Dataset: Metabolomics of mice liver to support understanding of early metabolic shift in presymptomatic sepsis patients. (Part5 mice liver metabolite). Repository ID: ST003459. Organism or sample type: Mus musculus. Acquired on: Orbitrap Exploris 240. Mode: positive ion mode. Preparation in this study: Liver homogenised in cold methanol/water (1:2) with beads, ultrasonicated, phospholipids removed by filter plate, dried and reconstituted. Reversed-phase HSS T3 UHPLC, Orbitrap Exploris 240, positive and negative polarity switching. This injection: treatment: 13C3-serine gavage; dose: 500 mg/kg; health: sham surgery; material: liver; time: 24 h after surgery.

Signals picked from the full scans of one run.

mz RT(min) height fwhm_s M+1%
533.341 7.13 6.9e5 3 -
758.442 7.13 6.3e5 3 -
698.908 7.13 5.6e5 3 -
861.511 7.13 5.2e5 3 -
615.511 7.13 4.5e5 3 -
650.094 7.13 2.4e5 3 -
821.461 7.14 5.8e5 3 -
720.097 7.14 4.5e5 3 77
335.134 7.14 4.2e5 3 -
821.709 7.14 4.1e5 3 -
229.227 7.15 1.1e6 2 -
688.271 7.15 8.6e5 3 62
555.355 7.15 6.9e5 3 -
724.397 7.15 6.2e5 5 -
724.257 7.15 5.3e5 3 -
229.143 7.15 4.9e5 3 -
767.411 7.15 4.2e5 3 -
752.186 7.15 4.2e5 3 -
740.409 7.15 3.6e5 4 -
677.368 7.15 2.5e5 3 -
724.543 7.15 2.4e5 3 -
750.184 7.16 1.2e6 3 -
844.332 7.16 1.1e6 3 -
675.266 7.16 1.1e6 3 -
688.572 7.16 1.1e6 3 -
843.957 7.16 1.0e6 3 106
844.206 7.16 1.0e6 3 -
750.852 7.16 1.0e6 3 -
688.671 7.16 9.5e5 3 -
752.850 7.16 7.5e5 3 -
751.964 7.16 6.4e5 3 -
677.766 7.16 6.4e5 3 -
577.367 7.16 6.1e5 3 -
843.832 7.16 6.0e5 3 -
844.582 7.16 5.2e5 3 -
614.152 7.16 5.1e5 3 -
847.076 7.16 4.9e5 6 -
752.739 7.16 4.8e5 3 122
860.588 7.16 4.5e5 3 -
614.334 7.16 4.0e5 3 -
765.410 7.16 4.0e5 5 -
752.299 7.16 3.6e5 3 71
766.411 7.16 3.4e5 4 -
169.122 7.16 3.1e5 5 -
844.709 7.16 3.0e5 3 -
677.170 7.16 2.8e5 4 125
173.117 7.16 2.2e5 5 -
820.427 7.16 2.0e5 8 -
322.915 7.16 1.4e5 5 -
765.079 7.17 9.8e5 3 -
675.967 7.17 9.1e5 3 -
716.833 7.17 7.3e5 3 -
764.522 7.17 6.1e5 3 188
860.211 7.17 5.5e5 3 72
688.170 7.17 5.1e5 3 -
676.068 7.17 4.9e5 3 64
865.473 7.17 4.3e5 3 166
753.180 7.17 4.1e5 4 -
107.085 7.17 4.0e5 7 -
777.309 7.17 3.9e5 3 88
756.177 7.17 3.9e5 5 -
866.476 7.17 3.9e5 4 -
614.243 7.17 3.8e5 3 -
227.175 7.17 3.7e5 3 -
752.076 7.17 3.5e5 5 -
680.857 7.17 3.0e5 3 -
777.531 7.17 3.0e5 3 -
223.130 7.17 2.8e5 4 -
645.351 7.17 2.3e5 3 -
753.294 7.17 1.9e5 3 -
81.070 7.17 1.9e5 3 -
702.381 7.17 1.8e5 5 -
959.953 7.18 1.1e6 3 -
811.468 7.18 6.6e5 3 -
660.057 7.18 6.5e5 4 -
732.950 7.18 6.2e5 3 139
685.253 7.18 6.1e5 3 -
782.786 7.18 5.9e5 3 -
378.239 7.18 5.9e5 3 -
782.955 7.18 5.6e5 3 -
659.856 7.18 5.3e5 3 -
958.951 7.18 5.3e5 3 -
777.200 7.18 5.2e5 3 -
811.634 7.18 5.2e5 3 -
599.381 7.18 4.9e5 3 -
716.610 7.18 4.5e5 3 -
699.781 7.18 4.3e5 3 -
699.880 7.18 4.1e5 3 -
806.186 7.18 3.5e5 4 142
163.977 7.18 3.0e5 131 -
699.977 7.18 2.9e5 3 -
735.393 7.18 2.6e5 9 -
783.122 7.18 2.4e5 4 -
883.986 7.18 2.0e5 4 -
679.865 7.18 1.9e5 3 -
696.391 7.19 1.0e6 3 -
685.969 7.19 8.8e5 3 -
733.395 7.19 8.2e5 2 -
672.985 7.19 8.0e5 3 -
560.487 7.19 6.6e5 3 -
806.564 7.19 6.4e5 3 -
757.083 7.19 6.1e5 3 -
789.874 7.19 5.9e5 3 85
659.957 7.19 5.6e5 3 -
824.568 7.19 5.6e5 3 -
806.439 7.19 5.6e5 5 -
560.654 7.19 5.4e5 3 -
921.501 7.19 5.2e5 5 -
824.693 7.19 4.6e5 3 -
659.756 7.19 4.2e5 3 63
843.474 7.19 4.1e5 3 -
824.444 7.19 3.6e5 3 -
790.428 7.19 2.8e5 6 -
621.895 7.19 2.5e5 3 -
838.460 7.19 2.2e5 4 -
869.463 7.19 2.1e5 4 -
111.092 7.19 1.8e5 77 -
672.784 7.20 9.9e5 4 -
672.183 7.20 9.1e5 4 46
840.979 7.20 7.8e5 3 -
790.096 7.20 7.3e5 4 -
806.313 7.20 6.9e5 3 -
710.988 7.20 6.5e5 4 -
698.412 7.20 6.3e5 3 105
711.189 7.20 6.1e5 3 -
857.736 7.20 5.5e5 3 63
732.840 7.20 4.0e5 3 203
921.357 7.20 3.1e5 3 -
710.785 7.20 2.4e5 5 -
845.975 7.20 2.2e5 5 -
858.235 7.21 1.0e6 4 -
857.986 7.21 9.3e5 3 62
547.312 7.21 8.1e5 3 -
686.591 7.21 7.4e5 4 -
686.792 7.21 6.9e5 3 -
756.630 7.21 6.9e5 3 -
756.428 7.21 6.8e5 3 -
686.992 7.21 4.6e5 3 -
686.392 7.21 4.3e5 4 -
808.941 7.21 3.4e5 4 93
273.167 7.21 3.4e5 4 -
572.326 7.21 2.9e5 3 -
117.091 7.21 2.6e5 5 -
830.252 7.22 5.7e5 2 -
898.496 7.22 5.5e5 3 55
809.113 7.22 4.0e5 5 79
825.211 7.22 2.9e5 3 -
211.133 7.22 2.3e5 14 -
73.065 7.22 1.9e5 5 -
207.159 7.22 1.9e5 4 -
199.094 7.23 1.2e6 3 -
103.039 7.23 1.1e6 3 -
177.112 7.23 1.1e6 3 -
710.415 7.23 9.5e5 3 -
870.825 7.23 7.6e5 3 101
839.816 7.23 6.4e5 3 -
839.648 7.23 4.8e5 4 201
719.987 7.23 4.7e5 3 -
817.469 7.23 4.4e5 3 -
837.300 7.23 4.2e5 3 -
825.463 7.23 2.2e5 3 -
141.091 7.23 1.9e5 4 -
371.241 7.23 1.8e5 5 -
827.647 7.25 1.1e6 3 -
155.047 7.25 1.1e6 3 -
746.709 7.25 8.8e5 4 -
870.993 7.25 8.2e5 3 94
818.474 7.25 7.5e5 3 -
746.566 7.25 7.1e5 3 -
746.853 7.25 6.8e5 4 -
746.995 7.25 6.5e5 3 -
127.015 7.25 5.1e5 3 -
861.490 7.25 5.1e5 4 -
741.983 7.25 4.8e5 3 -
831.810 7.25 3.8e5 3 -
101.060 7.25 3.3e5 9 -
167.091 7.25 1.5e5 4 -
712.129 7.26 1.1e6 3 -
829.980 7.26 7.3e5 3 -
689.394 7.26 5.1e5 3 -
712.416 7.26 5.0e5 3 -
909.669 7.26 4.5e5 3 -
689.593 7.26 4.1e5 3 -
761.426 7.26 3.9e5 5 -
741.697 7.26 3.9e5 3 -
842.489 7.26 2.7e5 4 -
169.086 7.26 1.7e5 9 -
88.022 7.27 1.1e6 3 -
179.107 7.27 8.5e5 3 -
392.255 7.27 5.0e5 4 -
861.742 7.27 4.9e5 3 -
780.146 7.27 4.3e5 3 -
909.836 7.27 3.2e5 3 -
104.963 7.27 2.2e5 153 -
151.112 7.28 5.6e5 3 -
171.102 7.28 5.3e5 3 -
202.144 7.28 4.2e5 3 -
133.101 7.28 4.1e5 3 -
183.102 7.28 3.2e5 19 -
169.122 7.28 2.4e5 3 -
